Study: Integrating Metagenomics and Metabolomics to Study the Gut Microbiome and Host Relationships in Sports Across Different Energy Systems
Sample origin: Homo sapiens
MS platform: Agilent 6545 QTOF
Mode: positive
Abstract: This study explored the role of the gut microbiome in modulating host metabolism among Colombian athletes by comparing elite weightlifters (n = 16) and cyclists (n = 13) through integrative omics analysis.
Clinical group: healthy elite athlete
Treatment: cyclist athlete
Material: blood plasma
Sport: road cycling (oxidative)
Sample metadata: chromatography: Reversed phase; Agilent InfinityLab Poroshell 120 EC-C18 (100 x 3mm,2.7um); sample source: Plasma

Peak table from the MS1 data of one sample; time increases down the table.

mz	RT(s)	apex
981.393	512	2.7e3
883.657	512	1.6e3
883.755	512	1.6e3
981.616	513	4.4e3
981.948	513	3.6e3
357.279	513	2.3e3
1079.306	513	1.8e3
1079.554	513	1.5e3
887.755	514	3.8e3
985.896	514	2.0e3
883.559	514	1.5e3
1079.427	514	1.3e3
985.834	515	7.8e3
971.718	515	5.5e3
887.653	515	3.3e3
887.451	515	2.3e3
1093.612	515	2.1e3
986.112	515	2.0e3
988.720	515	1.8e3
883.953	515	1.7e3
1093.682	516	8.2e3
971.942	516	6.3e3
1092.929	516	6.2e3
887.553	516	3.5e3
972.276	516	3.2e3
1093.366	516	2.7e3
988.499	516	1.9e3
1096.178	516	1.6e3
992.159	516	1.4e3
1093.055	517	8.9e3
881.653	517	5.1e3
416.215	517	4.5e3
702.342	517	2.7e3
1093.486	517	2.3e3
968.505	517	1.9e3
1080.428	517	1.9e3
1014.267	517	1.8e3
1080.680	517	1.8e3
984.260	517	1.8e3
874.751	517	1.4e3
1014.897	517	1.4e3
988.614	517	1.3e3
984.167	517	1.3e3
881.853	518	9.1e3
985.721	518	5.6e3
982.276	518	3.4e3
982.166	518	3.3e3
984.130	518	3.0e3
979.279	518	2.7e3
982.386	518	2.6e3
1089.562	518	2.6e3
1086.866	518	2.6e3
1093.231	518	2.4e3
1000.632	518	2.0e3
1050.418	518	2.0e3
1083.805	518	1.8e3
1080.548	518	1.8e3
1096.303	518	1.7e3
884.150	518	1.7e3
1088.680	518	1.6e3
882.305	518	1.5e3
884.049	518	1.5e3
887.142	518	1.4e3
1099.675	518	1.4e3
984.050	518	1.4e3
1071.043	518	1.4e3
801.958	518	1.3e3
815.426	518	1.3e3
965.051	518	1.3e3
1066.120	518	1.3e3
980.001	519	8.9e3
980.111	519	8.4e3
1085.988	519	7.6e3
980.224	519	6.1e3
869.049	519	4.6e3
980.335	519	4.4e3
290.269	519	3.7e3
882.352	519	3.6e3
868.947	519	3.5e3
552.330	519	3.3e3
869.249	519	3.2e3
1000.391	519	3.1e3
985.605	519	3.0e3
869.351	519	2.9e3
980.449	519	2.8e3
1000.510	519	2.7e3
971.612	519	2.6e3
471.271	519	2.5e3
971.494	519	2.5e3
985.490	519	2.4e3
968.160	519	2.4e3
1092.681	519	2.3e3
1089.692	519	2.3e3
982.497	519	2.2e3
1092.544	519	2.0e3
882.209	519	2.0e3
1088.802	519	1.9e3
1000.839	519	1.9e3
963.721	519	1.9e3
887.350	519	1.8e3
984.002	519	1.8e3
971.372	519	1.7e3
968.273	519	1.7e3
977.834	519	1.7e3
982.835	519	1.4e3
643.790	519	1.4e3
1047.909	519	1.3e3
1089.263	519	1.3e3
248.124	519	1.3e3
1014.530	519	1.3e3
977.607	519	1.3e3
966.164	520	5.5e3
1092.799	520	4.2e3
965.160	520	4.0e3
869.148	520	3.5e3
965.773	520	3.3e3
1050.286	520	2.6e3
1092.666	520	2.3e3
1014.396	520	2.1e3
869.549	520	2.1e3
983.934	520	2.1e3
1083.929	520	2.0e3
982.609	520	1.9e3
87.924	520	1.9e3
1084.055	520	1.8e3
884.254	520	1.5e3
1090.808	520	1.4e3
1021.777	520	1.3e3
1034.157	520	1.3e3
971.262	520	1.3e3
1089.053	521	3.5e3
965.881	521	3.0e3
1088.933	521	2.5e3
1085.553	521	2.2e3
1000.736	521	1.8e3
1000.274	521	1.7e3
1050.035	521	1.6e3
954.381	521	1.6e3
1014.518	521	1.5e3
1014.647	521	1.4e3
1080.300	521	1.3e3
1088.553	521	1.3e3
1073.549	522	6.6e3
1073.298	522	4.6e3
882.455	522	3.1e3
1073.172	522	3.0e3
1089.182	522	2.9e3
106.086	522	2.8e3
954.603	522	1.9e3
1096.053	522	1.6e3
968.171	522	1.5e3
538.351	523	3.0e3
1073.923	523	2.8e3
868.848	523	2.0e3
994.063	523	1.5e3
954.713	523	1.3e3
342.264	524	6.8e3
1073.423	524	4.4e3
1086.612	524	2.9e3
236.238	525	4.7e3
954.268	525	1.9e3
1048.035	525	1.3e3
1086.879	526	2.3e3
972.375	526	2.0e3
994.174	526	1.6e3
1096.679	526	1.4e3
75.974	526	1.4e3
1093.926	527	3.3e3
386.290	527	2.5e3
1096.554	527	1.3e3
966.501	528	8.1e3
966.613	528	7.5e3
1087.368	528	6.8e3
966.834	528	6.4e3
966.390	528	5.1e3
1087.120	528	4.7e3
1094.305	528	3.1e3
1094.051	528	2.9e3
1073.935	528	1.5e3
967.272	528	1.4e3
972.721	528	1.4e3
966.552	528	1.3e3
1087.245	529	5.2e3
966.946	529	3.8e3
1070.803	529	3.7e3
121.040	529	3.6e3
93.034	529	3.2e3
1087.865	529	2.8e3
967.169	529	2.2e3
1090.178	529	2.1e3
952.160	529	2.1e3
1094.427	529	1.9e3
952.052	529	1.5e3
1089.933	529	1.3e3
1070.930	530	8.7e3
1071.680	530	7.4e3
1071.808	530	4.2e3
1094.178	530	3.3e3
1090.186	530	1.9e3
952.607	530	1.9e3
